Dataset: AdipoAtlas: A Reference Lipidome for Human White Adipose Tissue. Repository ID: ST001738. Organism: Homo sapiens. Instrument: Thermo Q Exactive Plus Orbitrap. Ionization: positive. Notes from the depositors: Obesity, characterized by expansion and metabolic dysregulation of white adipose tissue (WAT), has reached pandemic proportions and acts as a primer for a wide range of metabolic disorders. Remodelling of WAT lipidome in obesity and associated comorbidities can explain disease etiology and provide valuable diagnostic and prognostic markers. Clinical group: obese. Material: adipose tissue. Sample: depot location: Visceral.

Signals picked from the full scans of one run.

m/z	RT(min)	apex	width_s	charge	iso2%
126.023	0.03	1.3e6	4	-	-
297.082	0.04	2.5e6	29	-	-
115.112	0.04	5.9e5	17	-	-
170.027	0.05	1.6e6	3	-	-
109.029	0.05	1.3e6	9	1	-
113.060	0.05	1.1e6	5	-	-
125.096	0.05	1.1e6	13	1	-
111.044	0.05	9.0e5	7	-	-
123.117	0.05	8.8e5	28	-	-
111.081	0.05	8.4e5	24	-	-
115.076	0.05	7.9e5	6	-	-
115.039	0.05	7.6e5	16	-	-
113.024	0.05	7.3e5	7	-	-
125.023	0.05	6.0e5	28	-	-
214.070	0.06	1.5e6	16	1	-
101.060	0.06	7.3e5	11	-	-
214.094	0.07	1.5e6	16	-	-
126.023	0.07	1.3e6	5	-	-
119.086	0.09	1.0e6	7	-	-
101.024	0.10	8.5e5	9	-	-
100.076	0.12	2.3e6	8	-	-
214.084	0.12	2.2e6	18	-	-
127.075	0.12	7.7e5	8	1	-
170.027	0.13	1.6e6	9	-	-
129.091	0.13	1.3e6	19	-	-
141.091	0.13	1.3e6	6	-	-
113.060	0.13	1.2e6	7	1	-
127.112	0.13	1.0e6	12	-	-
121.065	0.15	7.2e5	8	-	-
159.030	0.16	3.0e6	27	1	-
215.087	0.16	9.6e5	26	-	-
127.087	0.17	1.2e6	2	-	-
120.056	0.18	7.2e5	7	-	-
101.096	0.19	1.3e6	14	-	-
141.102	0.19	1.0e6	5	1	-
100.076	0.20	2.9e6	7	-	-
102.092	0.20	1.9e6	12	-	-
159.076	0.20	1.5e6	6	1	-
127.087	0.20	1.4e6	5	1	-
208.043	0.20	8.2e5	8	1	-
127.075	0.20	7.3e5	19	-	-
142.110	0.20	6.8e5	5	-	-
117.066	0.20	6.4e5	5	-	-
109.029	0.24	1.3e6	7	-	-
143.107	0.24	1.1e6	18	-	-
113.060	0.24	1.1e6	4	-	-
125.096	0.24	8.9e5	9	-	-
101.060	0.24	6.4e5	14	-	-
224.063	0.25	2.9e6	11	1	-
141.091	0.25	1.2e6	7	-	-
115.076	0.25	8.4e5	9	-	-
124.087	0.28	4.7e6	2	-	-
115.076	0.28	7.1e5	6	-	-
115.039	0.29	6.7e5	3	-	-
100.076	0.31	2.7e6	5	-	-
215.089	0.31	1.9e6	26	-	-
113.060	0.31	1.2e6	9	-	-
121.065	0.31	7.5e5	9	-	-
208.043	0.31	7.0e5	4	-	-
115.112	0.31	5.6e5	5	-	-
170.027	0.31	1.6e6	6	-	-
159.076	0.31	1.3e6	5	-	-
127.087	0.31	1.0e6	5	-	-
160.023	0.32	1.9e6	3	-	-
109.029	0.32	1.2e6	8	-	-
101.097	0.35	1.3e6	4	-	-
141.102	0.35	7.4e5	6	-	-
160.023	0.37	2.1e6	4	-	-
123.080	0.37	2.0e6	2	-	-
224.063	0.37	3.2e6	5	-	-
100.076	0.37	2.9e6	4	-	-
170.027	0.37	1.7e6	3	-	-
214.084	0.37	1.7e6	4	-	-
214.095	0.37	1.6e6	20	-	-
119.086	0.37	1.1e6	14	-	-
121.065	0.37	7.7e5	10	-	-
111.044	0.37	7.7e5	8	-	-
115.076	0.37	7.3e5	7	-	-
226.042	0.37	6.4e5	16	-	-
214.085	0.38	1.7e6	7	-	-
214.070	0.38	1.5e6	12	-	-
126.023	0.38	1.3e6	9	-	-
129.091	0.38	1.2e6	7	-	-
225.043	0.44	3.8e6	28	1	13
227.022	0.44	6.3e5	25	-	-
160.023	0.44	1.8e6	4	-	-
214.084	0.44	1.8e6	7	-	-
170.027	0.44	1.4e6	5	-	-
101.097	0.44	1.1e6	4	-	-
109.029	0.44	1.0e6	4	-	-
124.087	0.44	8.3e5	2	-	-
142.004	0.44	8.0e5	6	-	-
113.060	0.44	7.2e5	3	-	-
123.079	0.45	7.9e5	3	-	-
101.024	0.45	7.1e5	4	1	-
214.097	0.46	5.7e5	5	-	-
159.030	0.47	1.9e6	3	-	-
214.095	0.49	1.4e6	7	-	-
103.956	0.50	5.7e6	2	-	-
105.954	0.50	2.3e6	3	-	-
118.086	0.50	2.1e6	2	-	-
121.966	0.50	2.1e6	3	-	-
146.118	0.50	1.8e6	2	-	-
149.082	0.50	1.7e6	4	-	-
122.097	0.50	1.7e6	4	-	-
109.101	0.50	1.2e6	3	-	-
213.160	0.50	5.7e6	2	-	-
158.154	0.50	5.5e6	2	-	-
115.087	0.50	5.3e6	2	-	-
281.197	0.50	5.3e6	2	-	-
195.124	0.50	5.2e6	2	-	-
293.197	0.50	5.2e6	2	-	-
290.197	0.50	5.2e6	2	-	-
227.175	0.50	5.0e6	3	-	-
288.182	0.50	5.0e6	2	-	-
218.140	0.50	4.9e6	2	-	-
232.156	0.50	4.9e6	2	-	-
145.097	0.50	4.8e6	2	-	-
126.091	0.50	4.7e6	2	-	-
304.213	0.50	4.6e6	2	-	-
302.197	0.50	4.5e6	2	-	-
206.140	0.50	4.5e6	2	-	-
262.166	0.50	4.5e6	2	-	-
246.171	0.50	4.4e6	2	-	-
295.213	0.50	4.3e6	2	-	-
204.124	0.50	4.2e6	2	-	-
239.187	0.50	4.1e6	2	-	-
140.107	0.50	4.1e6	2	-	-
167.129	0.50	4.0e6	2	-	-
316.213	0.50	4.0e6	2	-	-
264.182	0.50	3.8e6	2	-	-
144.102	0.50	3.7e6	3	-	-
230.140	0.50	3.6e6	2	-	-
253.166	0.50	3.5e6	2	-	-
260.151	0.50	3.5e6	2	-	-
142.098	0.50	3.5e6	3	-	-
131.118	0.50	3.5e6	2	-	-
318.229	0.50	3.4e6	2	-	-
199.180	0.50	3.4e6	2	-	-
110.097	0.50	3.3e6	3	-	-
278.223	0.50	3.3e6	2	-	-
184.170	0.50	3.3e6	3	-	-
101.071	0.50	3.3e6	2	-	-
175.098	0.50	3.2e6	3	-	-
215.175	0.50	3.2e6	2	-	-
214.180	0.50	3.1e6	2	-	-
320.208	0.50	3.1e6	2	-	-
216.124	0.50	3.1e6	2	-	-
170.118	0.50	3.0e6	2	-	-
124.112	0.50	3.0e6	3	-	-
309.228	0.50	3.0e6	2	-	-
214.155	0.50	2.9e6	2	-	-
306.192	0.50	2.9e6	2	-	-
334.224	0.50	2.9e6	2	-	-
108.081	0.50	2.9e6	2	-	-
138.091	0.50	2.9e6	3	-	-
255.207	0.50	2.8e6	2	-	-
318.192	0.50	2.8e6	2	-	-
100.112	0.50	2.7e6	2	-	-
346.224	0.50	2.7e6	2	-	-
157.170	0.50	2.6e6	2	-	-
168.138	0.50	2.6e6	2	-	-
304.177	0.50	2.6e6	2	-	-
332.208	0.50	2.6e6	2	-	-
270.218	0.50	2.6e6	2	-	-
296.197	0.50	2.6e6	2	-	-
332.244	0.50	2.6e6	2	-	-
343.224	0.50	2.6e6	2	-	-
186.185	0.50	2.5e6	2	-	-
130.086	0.50	2.5e6	2	-	-
272.187	0.50	2.5e6	2	-	-
292.238	0.50	2.5e6	2	-	-
308.233	0.50	2.5e6	2	-	-
310.212	0.50	2.5e6	2	-	-
184.133	0.50	2.4e6	2	-	-
170.190	0.50	2.4e6	2	-	-
317.208	0.50	2.4e6	2	-	-
292.213	0.50	2.4e6	2	-	-
335.244	0.50	2.3e6	2	-	-
231.124	0.50	2.3e6	3	-	-
306.229	0.50	2.3e6	2	-	-
258.171	0.50	2.3e6	2	-	-
144.113	0.50	2.3e6	2	-	-
344.244	0.50	2.2e6	2	-	-
308.208	0.50	2.2e6	2	-	-
228.196	0.50	2.2e6	3	-	-
160.133	0.50	2.2e6	2	-	-
204.113	0.50	2.1e6	3	-	-
212.164	0.50	2.1e6	2	-	-
156.102	0.50	2.1e6	2	-	-
128.082	0.50	2.1e6	3	-	-
208.156	0.50	2.1e6	2	-	-
196.170	0.50	2.0e6	2	-	-
246.135	0.50	2.0e6	2	-	-
167.137	0.50	2.0e6	2	-	-
238.228	0.50	1.9e6	2	-	-
117.102	0.50	1.8e6	2	-	-
190.109	0.50	1.8e6	2	-	-
152.143	0.50	1.8e6	2	-	-
285.182	0.50	1.7e6	2	-	-
